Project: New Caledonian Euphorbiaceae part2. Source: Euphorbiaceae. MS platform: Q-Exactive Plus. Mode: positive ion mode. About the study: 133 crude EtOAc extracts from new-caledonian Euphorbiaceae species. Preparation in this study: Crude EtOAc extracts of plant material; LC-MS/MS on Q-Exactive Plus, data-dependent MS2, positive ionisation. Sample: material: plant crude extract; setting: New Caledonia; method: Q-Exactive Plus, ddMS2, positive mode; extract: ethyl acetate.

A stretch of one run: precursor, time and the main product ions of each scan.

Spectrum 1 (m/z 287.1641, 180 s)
131.086 (165), 155.085 (159), 157.101 (291), 197.132 (278), 199.111 (182), 201.091 (141), 223.148 (378), 241.158 (490), 269.153 (495), 287.164 (999)

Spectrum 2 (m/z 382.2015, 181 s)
119.086 (493), 155.085 (293), 225.164 (163), 242.117 (200), 253.158 (535), 266.117 (354), 282.149 (310), 299.164 (202), 318.185 (197), 336.196 (999)

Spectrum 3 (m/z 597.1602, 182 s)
147.044 (405), 153.055 (297), 163.039 (293), 167.070 (219), 177.054 (610), 178.062 (254), 179.034 (560), 193.050 (201), 207.029 (999), 249.039 (479)

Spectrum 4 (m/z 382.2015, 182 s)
119.086 (659), 155.086 (348), 225.164 (241), 253.159 (568), 266.117 (375), 282.149 (332), 299.164 (242), 318.185 (233), 336.195 (999), 337.199 (481)

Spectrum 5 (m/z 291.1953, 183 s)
81.070 (910), 95.086 (647), 109.065 (559), 119.086 (731), 121.065 (901), 131.085 (523), 135.080 (911), 145.101 (539), 149.096 (999), 291.195 (961)

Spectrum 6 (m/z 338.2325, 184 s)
288.195 (344), 306.206 (999), 307.209 (71)

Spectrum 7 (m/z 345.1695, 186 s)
137.060 (211), 150.067 (275), 151.075 (999), 163.075 (250), 165.091 (941), 189.091 (304), 241.122 (248), 267.101 (182), 267.137 (211), 269.117 (172)

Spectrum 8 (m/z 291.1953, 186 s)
67.055 (294), 81.070 (411), 93.070 (320), 109.065 (261), 119.086 (320), 135.080 (454), 145.101 (304), 149.096 (392), 273.185 (337), 291.193 (999)

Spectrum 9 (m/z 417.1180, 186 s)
114.091 (139), 133.065 (167), 161.060 (263), 167.070 (904), 173.059 (184), 179.034 (808), 181.049 (443), 191.070 (428), 192.078 (279), 207.029 (999)

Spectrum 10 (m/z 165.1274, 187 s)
81.070 (316), 91.055 (151), 105.070 (325), 107.086 (179), 115.964 (207), 119.086 (267), 121.101 (353), 142.967 (173), 147.117 (792), 165.127 (999)

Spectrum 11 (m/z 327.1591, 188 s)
95.086 (99), 121.065 (103), 131.049 (230), 133.065 (383), 135.081 (96), 137.060 (999), 151.075 (267), 163.075 (677), 165.091 (132), 189.091 (128)

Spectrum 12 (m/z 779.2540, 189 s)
147.044 (717), 153.055 (617), 168.078 (469), 177.054 (443), 178.062 (999), 179.070 (301), 189.054 (278), 196.073 (306), 271.061 (335), 301.070 (338)

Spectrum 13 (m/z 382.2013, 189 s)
119.086 (156), 159.080 (116), 225.163 (185), 253.159 (430), 255.173 (176), 291.174 (128), 299.164 (999), 300.168 (108), 306.185 (175), 336.195 (635)

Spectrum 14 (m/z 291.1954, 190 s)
81.070 (531), 93.070 (420), 107.086 (367), 119.086 (425), 131.085 (335), 135.081 (417), 145.101 (393), 149.096 (474), 273.184 (453), 291.194 (999)

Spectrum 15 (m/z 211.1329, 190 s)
67.055 (364), 81.070 (999), 91.055 (440), 105.070 (561), 119.086 (610), 121.101 (339), 123.117 (414), 147.117 (929), 157.101 (362), 175.112 (300)

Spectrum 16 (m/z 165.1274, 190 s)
81.070 (469), 91.055 (218), 93.070 (279), 105.070 (356), 115.964 (314), 119.086 (423), 121.101 (565), 142.967 (264), 147.117 (975), 165.127 (999)

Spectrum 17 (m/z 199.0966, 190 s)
74.097 (62), 125.060 (186), 128.951 (68), 153.054 (139), 168.078 (999), 169.050 (76), 169.084 (74), 183.065 (127), 184.073 (257), 199.096 (338)

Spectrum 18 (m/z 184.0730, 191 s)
113.964 (67), 123.044 (65), 141.055 (166), 155.070 (44), 169.049 (999), 170.052 (41), 184.073 (953)

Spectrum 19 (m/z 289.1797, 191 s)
121.101 (20), 135.044 (61), 135.080 (20), 161.096 (42), 175.075 (18), 185.096 (134), 187.111 (18), 199.111 (19), 271.169 (38), 289.179 (999)

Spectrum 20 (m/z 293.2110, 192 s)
67.055 (291), 81.070 (999), 91.055 (247), 93.070 (360), 95.086 (313), 105.070 (385), 107.086 (371), 119.086 (405), 133.101 (318), 275.200 (347)

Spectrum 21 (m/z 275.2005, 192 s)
67.055 (549), 81.070 (583), 91.055 (462), 93.070 (484), 95.086 (416), 105.070 (609), 119.085 (859), 133.101 (837), 147.117 (529), 275.200 (999)

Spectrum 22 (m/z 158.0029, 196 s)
55.935 (220), 78.997 (207), 97.008 (299), 106.992 (999), 115.964 (113), 117.960 (62), 125.003 (967), 128.951 (266), 135.945 (148), 146.961 (64)

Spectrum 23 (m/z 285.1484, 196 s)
99.081 (63), 171.080 (999), 172.083 (58), 239.143 (154), 285.148 (171)

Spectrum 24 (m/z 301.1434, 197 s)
99.081 (142), 187.075 (999), 201.091 (99), 213.127 (205), 227.142 (101), 231.065 (220), 237.127 (157), 255.138 (935), 257.153 (196), 301.143 (142)

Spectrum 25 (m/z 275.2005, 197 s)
81.070 (444), 91.055 (369), 93.070 (304), 105.070 (706), 107.086 (343), 119.086 (781), 133.101 (999), 145.101 (329), 147.117 (687), 275.200 (959)

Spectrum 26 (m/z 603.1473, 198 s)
114.092 (133), 217.046 (265), 232.071 (51), 255.174 (43), 299.164 (999), 300.166 (68)

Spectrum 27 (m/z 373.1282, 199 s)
105.070 (194), 131.049 (178), 133.065 (646), 149.060 (889), 153.055 (262), 161.060 (337), 177.054 (999), 178.062 (227), 193.049 (215), 294.954 (189)

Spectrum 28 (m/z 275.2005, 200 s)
81.070 (444), 91.055 (438), 93.070 (358), 95.086 (327), 105.070 (827), 107.086 (389), 119.086 (677), 133.101 (999), 147.117 (618), 275.200 (673)

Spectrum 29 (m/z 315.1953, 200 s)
145.101 (294), 157.101 (310), 159.080 (301), 173.096 (509), 185.096 (306), 211.112 (284), 213.127 (319), 269.189 (288), 297.185 (999), 315.195 (503)

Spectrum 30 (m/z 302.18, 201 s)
155.085 (46), 157.101 (154), 271.169 (999), 272.172 (327), 302.183 (490)
